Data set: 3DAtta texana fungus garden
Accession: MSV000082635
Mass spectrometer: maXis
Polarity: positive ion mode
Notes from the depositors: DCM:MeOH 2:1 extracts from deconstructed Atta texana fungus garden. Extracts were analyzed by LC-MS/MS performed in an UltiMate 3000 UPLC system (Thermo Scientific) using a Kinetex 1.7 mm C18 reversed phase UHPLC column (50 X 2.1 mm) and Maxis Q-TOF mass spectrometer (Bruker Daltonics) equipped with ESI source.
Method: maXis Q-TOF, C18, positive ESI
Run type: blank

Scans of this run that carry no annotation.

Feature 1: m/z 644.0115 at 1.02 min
207.0158 / 3, 290.9786 / 3, 376.1410 / 3, 381.9513 / 3, 399.9679 / 2, 416.9893 / 2, 431.1126 / 3, 457.0071 / 3, 458.1075 / 4, 460.8672 / 2,
511.7752 / 3, 517.9909 / 4, 518.0244 / 3, 522.9099 / 3, 540.0062 / 4, 559.8362 / 3, 582.0212 / 5, 592.6587 / 2, 602.0156 / 20, 603.0222 / 3,
604.0099 / 2, 607.6597 / 5, 622.0177 / 3, 625.6850 / 3, 633.8130 / 4, 641.2194 / 2, 644.0118 / 100

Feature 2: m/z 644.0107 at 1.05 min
131.9527 / 3, 261.1075 / 4, 271.0350 / 3, 279.9553 / 3, 285.1667 / 4, 303.0527 / 3, 307.8470 / 5, 310.9910 / 3, 335.9275 / 3, 338.2171 / 3,
339.8848 / 3, 343.1347 / 3, 346.8481 / 3, 352.8654 / 3, 357.1863 / 3, 364.1870 / 3, 369.1755 / 3, 402.8011 / 3, 460.9770 / 3, 518.0259 / 3,
532.8724 / 3, 564.8605 / 3, 582.0125 / 7, 602.0148 / 27, 603.0229 / 4, 622.0323 / 3, 640.0151 / 4, 644.0117 / 100

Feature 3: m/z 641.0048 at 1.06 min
249.0808 / 10, 267.0240 / 11, 278.9969 / 8, 292.8040 / 8, 319.1198 / 16, 373.3320 / 9, 388.9071 / 12, 395.9902 / 13, 436.9336 / 11, 470.1516 / 8,
475.1231 / 9, 489.2685 / 10, 503.7270 / 14, 508.0279 / 9, 510.1007 / 8, 511.6905 / 13, 521.9946 / 8, 535.0406 / 7, 540.0035 / 15, 582.0153 / 10,
596.4706 / 9, 602.0202 / 100, 602.1435 / 9, 602.9954 / 14, 603.0500 / 12, 604.0256 / 10, 622.0206 / 14, 634.4190 / 8

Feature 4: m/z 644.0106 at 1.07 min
186.0085 / 5, 282.1270 / 6, 285.0890 / 5, 288.9962 / 7, 300.9556 / 6, 343.1847 / 6, 379.0453 / 5, 408.0557 / 6, 427.1285 / 6, 431.0611 / 6,
448.8150 / 6, 458.1647 / 5, 482.0996 / 5, 518.0262 / 7, 519.0247 / 5, 521.9897 / 9, 528.2285 / 5, 544.2103 / 5, 549.4319 / 9, 562.0189 / 8,
582.0420 / 7, 583.0198 / 5, 584.0430 / 5, 599.9432 / 6, 600.1647 / 5, 602.0209 / 57, 621.9396 / 6, 644.0112 / 100

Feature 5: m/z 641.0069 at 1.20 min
174.0356 / 23, 205.0827 / 18, 223.1480 / 20, 236.1333 / 18, 253.9147 / 14, 260.0996 / 24, 267.1632 / 20, 308.9836 / 14, 315.1584 / 13, 329.1661 / 14,
350.9414 / 19, 371.4265 / 15, 378.0245 / 15, 386.0331 / 13, 388.1239 / 23, 417.8755 / 16, 419.9836 / 18, 448.9867 / 15, 455.9911 / 17, 490.9744 / 16,
497.0916 / 14, 506.3146 / 14, 541.9935 / 16, 543.1003 / 24, 562.0168 / 15, 564.0099 / 14, 602.0198 / 100, 603.0154 / 25

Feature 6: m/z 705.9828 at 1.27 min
240.0466 / 9, 253.1760 / 9, 277.0928 / 9, 337.1565 / 9, 353.0064 / 7, 357.6652 / 9, 366.9768 / 10, 373.9664 / 11, 387.0997 / 7, 388.9374 / 10,
414.0727 / 8, 455.9857 / 18, 457.0538 / 8, 471.0171 / 7, 475.4366 / 9, 511.1638 / 11, 564.7433 / 9, 582.0046 / 10, 597.9496 / 12, 602.0217 / 65,
603.0074 / 8, 622.0314 / 22, 622.1504 / 8, 644.0019 / 20, 649.9991 / 9, 685.9662 / 11, 686.9661 / 11, 705.9789 / 100

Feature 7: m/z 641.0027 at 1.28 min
166.0212 / 8, 235.0967 / 6, 238.1181 / 7, 247.0401 / 6, 251.1305 / 9, 299.0574 / 7, 309.9929 / 9, 338.0139 / 11, 346.9922 / 6, 349.1658 / 6,
361.2091 / 7, 372.0365 / 7, 377.1982 / 7, 438.0134 / 6, 481.1161 / 7, 495.2209 / 6, 497.2924 / 7, 500.1025 / 6, 522.0126 / 6, 549.2451 / 6,
582.0128 / 18, 591.2784 / 6, 602.0240 / 100, 603.0156 / 21, 617.9754 / 8, 619.9512 / 10, 637.9825 / 8, 641.0001 / 26

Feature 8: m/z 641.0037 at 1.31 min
227.1258 / 8, 281.0817 / 9, 283.0813 / 14, 290.0035 / 9, 296.9469 / 9, 298.9920 / 10, 300.1700 / 11, 314.2125 / 9, 337.0027 / 11, 377.0378 / 9,
379.9948 / 8, 380.0516 / 10, 382.8840 / 9, 390.0541 / 10, 393.9698 / 9, 395.0690 / 9, 405.4967 / 12, 413.2316 / 12, 457.9935 / 9, 469.8542 / 14,
475.8102 / 11, 510.1737 / 10, 511.1832 / 8, 520.0153 / 11, 540.0062 / 23, 602.0210 / 100, 603.0212 / 21, 641.0009 / 29

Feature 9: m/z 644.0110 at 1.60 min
105.0294 / 6, 138.9825 / 6, 251.0874 / 6, 252.1450 / 5, 310.9394 / 6, 331.1885 / 5, 354.7761 / 6, 371.9774 / 6, 410.0392 / 5, 412.9494 / 5,
418.9825 / 6, 434.2008 / 6, 435.9863 / 5, 438.1887 / 5, 440.8583 / 5, 445.2716 / 9, 480.9926 / 6, 486.9186 / 5, 493.0208 / 7, 500.9632 / 5,
517.9948 / 7, 527.8599 / 5, 540.0289 / 7, 579.9496 / 5, 582.0334 / 7, 582.3105 / 5, 602.0338 / 64, 644.0122 / 100

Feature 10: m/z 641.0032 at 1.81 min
211.1294 / 7, 223.0930 / 7, 228.9286 / 8, 246.8684 / 9, 290.1489 / 8, 307.1175 / 13, 347.1730 / 8, 360.0211 / 6, 362.1663 / 8, 412.0168 / 10,
413.2827 / 11, 425.0942 / 6, 471.0177 / 9, 472.0796 / 7, 472.8553 / 8, 496.2527 / 10, 499.4161 / 10, 514.1996 / 7, 537.1275 / 7, 540.0017 / 8,
561.9894 / 10, 572.4960 / 8, 593.8365 / 11, 602.0217 / 100, 603.0312 / 39, 605.0207 / 6, 630.9960 / 6, 640.9938 / 23

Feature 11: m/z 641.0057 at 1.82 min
120.9740 / 12, 207.0998 / 10, 253.1418 / 10, 259.0594 / 9, 261.1478 / 10, 262.8871 / 9, 263.0893 / 12, 282.9366 / 9, 313.2090 / 8, 315.1869 / 12,
320.0004 / 14, 341.0958 / 9, 356.9403 / 12, 369.0039 / 8, 373.2233 / 9, 395.9778 / 9, 441.0742 / 10, 450.0151 / 9, 535.9739 / 10, 538.0225 / 8,
539.0137 / 8, 540.0204 / 13, 541.9966 / 11, 574.9804 / 9, 599.3160 / 9, 602.0207 / 100, 603.0221 / 18, 641.0018 / 23

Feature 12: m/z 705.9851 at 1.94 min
159.0772 / 8, 162.9731 / 7, 239.1167 / 7, 348.0128 / 9, 356.2196 / 7, 381.0759 / 9, 417.1866 / 7, 433.9781 / 7, 440.8247 / 7, 447.0051 / 7,
450.1502 / 7, 455.9684 / 9, 515.9712 / 11, 517.9943 / 7, 566.8620 / 8, 582.0044 / 7, 582.0336 / 11, 583.0332 / 7, 602.0269 / 84, 605.0328 / 11,
622.0335 / 21, 644.0027 / 27, 645.0031 / 10, 685.9771 / 24, 690.0097 / 7, 703.9849 / 8, 704.0321 / 7, 705.9832 / 100

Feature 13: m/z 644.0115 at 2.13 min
265.1476 / 7, 276.9918 / 5, 285.1014 / 5, 325.8505 / 7, 329.1532 / 6, 334.9337 / 5, 373.9629 / 6, 379.1719 / 5, 393.9657 / 5, 404.9251 / 6,
455.9755 / 7, 457.0954 / 6, 475.0012 / 5, 477.9831 / 5, 493.1417 / 5, 518.0039 / 5, 528.9581 / 6, 539.9980 / 7, 558.0277 / 4, 562.0002 / 8,
562.0638 / 5, 566.0109 / 5, 574.8525 / 5, 582.0121 / 7, 602.0285 / 43, 603.0242 / 16, 637.9963 / 6, 644.0137 / 100

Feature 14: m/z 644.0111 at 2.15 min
172.0368 / 5, 215.0462 / 4, 217.0142 / 3, 246.9829 / 4, 293.2096 / 3, 299.0338 / 4, 325.2016 / 5, 332.9263 / 5, 341.1252 / 4, 371.0807 / 5,
374.7784 / 4, 378.0001 / 3, 385.9698 / 5, 386.0304 / 5, 411.9887 / 4, 429.1400 / 3, 498.0220 / 4, 528.8874 / 4, 540.0025 / 5, 579.0780 / 6,
582.0226 / 4, 602.0157 / 26, 603.0295 / 3, 607.8433 / 4, 630.9932 / 5, 638.9587 / 4, 641.0587 / 5, 644.0110 / 100

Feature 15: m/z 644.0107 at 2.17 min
176.0734 / 4, 223.1330 / 4, 263.0670 / 4, 274.9186 / 4, 278.9750 / 7, 289.1290 / 4, 289.9557 / 4, 308.8919 / 4, 324.1433 / 5, 344.1788 / 4,
368.9213 / 7, 371.9565 / 4, 379.1523 / 5, 393.9731 / 5, 398.1003 / 5, 417.0762 / 5, 455.9831 / 5, 458.7741 / 4, 538.0170 / 5, 558.0323 / 5,
582.0000 / 5, 599.0984 / 5, 599.9523 / 6, 602.0268 / 28, 604.0358 / 7, 622.0354 / 5, 639.9771 / 8, 644.0119 / 100

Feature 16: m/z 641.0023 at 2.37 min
132.1015 / 14, 256.0964 / 6, 269.0286 / 6, 281.1411 / 6, 297.1186 / 6, 303.0012 / 6, 307.0378 / 6, 309.9946 / 9, 313.1545 / 6, 321.1384 / 6,
333.1637 / 6, 337.0145 / 7, 389.9363 / 6, 406.0302 / 6, 408.8770 / 6, 413.9720 / 6, 423.1328 / 6, 439.0531 / 6, 462.8207 / 8, 475.5360 / 6,
483.1923 / 8, 522.9865 / 6, 538.9409 / 6, 556.8257 / 6, 602.0215 / 100, 603.0308 / 21, 605.0377 / 6, 641.0016 / 23

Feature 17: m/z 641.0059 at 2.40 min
197.0442 / 11, 226.2418 / 10, 243.0476 / 10, 287.0751 / 9, 366.1928 / 7, 371.2556 / 7, 373.1933 / 7, 373.2379 / 7, 385.8363 / 8, 389.2469 / 12,
409.0397 / 7, 424.9599 / 12, 428.0761 / 8, 446.8515 / 7, 483.1361 / 8, 484.8640 / 8, 518.7101 / 7, 552.5818 / 12, 559.0826 / 6, 562.0250 / 7,
570.9618 / 10, 601.8843 / 7, 602.0236 / 100, 603.0247 / 32, 641.0116 / 33

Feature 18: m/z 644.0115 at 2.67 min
118.0048 / 12, 198.0755 / 8, 281.1315 / 8, 289.9508 / 9, 299.0802 / 8, 305.1306 / 9, 309.9857 / 7, 327.9547 / 11, 377.1110 / 10, 380.6656 / 9,
450.8791 / 10, 489.0388 / 8, 496.4580 / 8, 518.0219 / 10, 521.9995 / 12, 525.1740 / 9, 541.9977 / 10, 543.1577 / 10, 577.9461 / 9, 579.9449 / 7,
582.0221 / 8, 586.2234 / 8, 595.9753 / 8, 602.0235 / 96, 603.0262 / 13, 604.0233 / 8, 642.2472 / 10, 644.0031 / 100

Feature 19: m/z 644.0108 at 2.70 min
136.0743 / 10, 235.1109 / 8, 250.9789 / 9, 257.8463 / 8, 272.1668 / 8, 306.9421 / 8, 307.1499 / 7, 328.9985 / 8, 334.1728 / 7, 336.8896 / 7,
343.0474 / 7, 357.1953 / 9, 359.0407 / 7, 359.2516 / 8, 370.0694 / 12, 377.0939 / 8, 380.2333 / 7, 385.2376 / 8, 494.2393 / 7, 518.0161 / 8,
541.9935 / 10, 545.2767 / 7, 602.0234 / 80, 604.0353 / 7, 622.0510 / 8, 636.7852 / 9, 639.9604 / 7, 644.0148 / 100

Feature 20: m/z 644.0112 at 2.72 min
204.0594 / 5, 217.1186 / 5, 221.0751 / 6, 230.1199 / 8, 253.1513 / 7, 257.0626 / 7, 272.1343 / 7, 274.1163 / 6, 314.1670 / 5, 327.0551 / 6,
328.0756 / 5, 352.9478 / 6, 353.2072 / 8, 366.0952 / 6, 373.1729 / 6, 423.2074 / 6, 427.0262 / 6, 472.2448 / 7, 505.1371 / 6, 521.9473 / 6,
582.0396 / 9, 601.9595 / 5, 602.0215 / 73, 603.0266 / 25, 639.9325 / 6, 641.5117 / 6, 642.2524 / 9, 644.0076 / 100

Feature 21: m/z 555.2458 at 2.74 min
120.0735 / 7, 136.0740 / 38, 141.1004 / 7, 148.0595 / 8, 162.0527 / 7, 167.0385 / 11, 181.0615 / 8, 182.1580 / 9, 183.0361 / 8, 220.1010 / 8,
244.1220 / 10, 245.0835 / 9, 245.1151 / 100, 246.1149 / 24, 247.1226 / 8, 283.1098 / 7, 283.1328 / 9, 288.9681 / 7, 292.1996 / 8, 301.1240 / 7,
321.1798 / 9, 345.0816 / 7, 351.1212 / 7, 356.0714 / 8, 395.0344 / 7, 420.1183 / 9, 425.0232 / 8, 482.8857 / 9

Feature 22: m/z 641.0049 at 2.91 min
198.1271 / 9, 245.1144 / 16, 251.1314 / 5, 283.1385 / 7, 286.0995 / 5, 308.1660 / 6, 311.9486 / 6, 317.2261 / 7, 339.1371 / 5, 355.1575 / 10,
369.2247 / 6, 380.1346 / 6, 391.8828 / 5, 444.9967 / 6, 454.6694 / 7, 463.1738 / 7, 472.2388 / 24, 473.2520 / 5, 485.1984 / 6, 522.0244 / 6,
538.0259 / 6, 582.0297 / 8, 602.0227 / 100, 603.0201 / 19, 612.2494 / 5, 630.9880 / 6, 638.7861 / 5, 639.2919 / 7

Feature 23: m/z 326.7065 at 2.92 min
95.0829 / 8, 108.0914 / 11, 130.0527 / 15, 147.0744 / 9, 147.1182 / 10, 149.0954 / 14, 169.1330 / 30, 183.1459 / 8, 185.1660 / 39, 187.1642 / 8,
189.1239 / 8, 198.1249 / 8, 213.1551 / 22, 226.0689 / 9, 227.1562 / 8, 228.1071 / 14, 244.1291 / 100, 246.1205 / 9, 251.1194 / 11, 252.1344 / 8,
266.1985 / 11, 279.0923 / 8, 282.2229 / 10, 285.2793 / 9, 307.1574 / 10, 324.1871 / 9, 325.1645 / 11, 325.1974 / 8

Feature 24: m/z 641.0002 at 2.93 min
115.0897 / 11, 147.0424 / 9, 211.1131 / 10, 212.0995 / 9, 221.1171 / 11, 245.1356 / 9, 251.1272 / 12, 349.0043 / 12, 363.2952 / 10, 384.9418 / 11,
388.6627 / 12, 411.0180 / 12, 463.1399 / 11, 480.0037 / 12, 541.1360 / 10, 554.7720 / 9, 572.9823 / 9, 582.0124 / 18, 601.1051 / 11, 602.0286 / 100,
603.0013 / 11, 603.0383 / 23, 603.2455 / 10, 617.9785 / 10, 634.3277 / 14, 637.9811 / 10, 639.2692 / 10, 640.9940 / 33

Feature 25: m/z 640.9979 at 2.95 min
131.0043 / 15, 214.0347 / 12, 219.0760 / 9, 259.0195 / 9, 277.0829 / 12, 294.9637 / 10, 319.1523 / 13, 322.1492 / 9, 330.9075 / 9, 347.3043 / 12,
352.1779 / 8, 384.0723 / 8, 410.0398 / 11, 428.2144 / 9, 456.0014 / 8, 473.2170 / 9, 486.6806 / 9, 517.6627 / 13, 532.1740 / 11, 540.0078 / 13,
565.8468 / 11, 570.1544 / 9, 571.1571 / 9, 591.9827 / 11, 602.0265 / 100, 603.0305 / 40, 621.7207 / 11, 638.2726 / 8

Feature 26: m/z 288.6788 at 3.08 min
95.0977 / 8, 110.0710 / 82, 111.0742 / 11, 113.0988 / 10, 116.0710 / 46, 119.0814 / 9, 135.0765 / 9, 142.0749 / 6, 145.1052 / 11, 165.0901 / 8,
165.1261 / 6, 173.0128 / 7, 178.1334 / 51, 191.1047 / 9, 195.0824 / 6, 207.1259 / 6, 207.1517 / 10, 209.1123 / 7, 223.1546 / 100, 224.1567 / 7,
233.1420 / 6, 235.0412 / 8, 235.0905 / 7, 243.1330 / 7, 249.1372 / 6, 251.1499 / 35, 252.1542 / 28, 261.0957 / 7

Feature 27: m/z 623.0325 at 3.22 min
269.9349 / 4, 289.9428 / 8, 290.9262 / 4, 291.9387 / 5, 329.9572 / 4, 331.9533 / 13, 333.9501 / 5, 351.9597 / 9, 353.9537 / 6, 373.9618 / 5,
393.9704 / 24, 395.9679 / 5, 413.9750 / 16, 415.9718 / 14, 455.9875 / 19, 457.9810 / 6, 475.9933 / 26, 477.9896 / 40, 478.9924 / 5, 540.0062 / 97,
541.0100 / 11, 558.0178 / 34, 559.0208 / 4, 623.0317 / 100

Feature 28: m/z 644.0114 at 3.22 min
123.9954 / 12, 186.9654 / 7, 235.1327 / 8, 244.1655 / 7, 256.1928 / 14, 281.1165 / 8, 293.1112 / 10, 316.9482 / 7, 329.1389 / 8, 330.9952 / 8,
344.1027 / 8, 344.9433 / 7, 356.1334 / 14, 363.1770 / 13, 364.9841 / 8, 401.6764 / 9, 415.9869 / 8, 417.0692 / 7, 431.9956 / 8, 469.2414 / 8,
522.0124 / 15, 540.0173 / 7, 551.2120 / 8, 602.0275 / 50, 603.0339 / 19, 607.7845 / 7, 640.9891 / 8, 644.0120 / 100

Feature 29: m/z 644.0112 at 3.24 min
212.0422 / 9, 226.1166 / 9, 275.9244 / 12, 280.1014 / 9, 284.1493 / 9, 288.9241 / 9, 302.9821 / 16, 303.1203 / 7, 307.0100 / 12, 324.8622 / 12,
327.9985 / 9, 341.0076 / 7, 343.2054 / 7, 352.1369 / 11, 355.2005 / 9, 374.9438 / 11, 441.2309 / 8, 487.1778 / 8, 492.2555 / 8, 518.0092 / 13,
539.0880 / 11, 539.9875 / 10, 602.0237 / 52, 603.0328 / 11, 617.9576 / 11, 637.9639 / 12, 640.9989 / 14, 644.0118 / 100

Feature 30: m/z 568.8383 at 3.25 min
129.1057 / 5, 184.1100 / 2, 185.1004 / 4, 198.1177 / 4, 213.0826 / 15, 214.0890 / 3, 225.1257 / 3, 226.1197 / 17, 227.1230 / 4, 228.1700 / 6,
230.1138 / 100, 231.1157 / 19, 242.0803 / 3, 259.0933 / 3, 313.2137 / 3, 329.1842 / 3, 339.2035 / 10, 340.1743 / 3, 340.2050 / 5, 356.2181 / 3,
371.1899 / 3, 440.2453 / 3, 453.2956 / 4, 454.2901 / 3, 468.2373 / 16, 469.2470 / 10, 553.3445 / 4, 566.3730 / 4
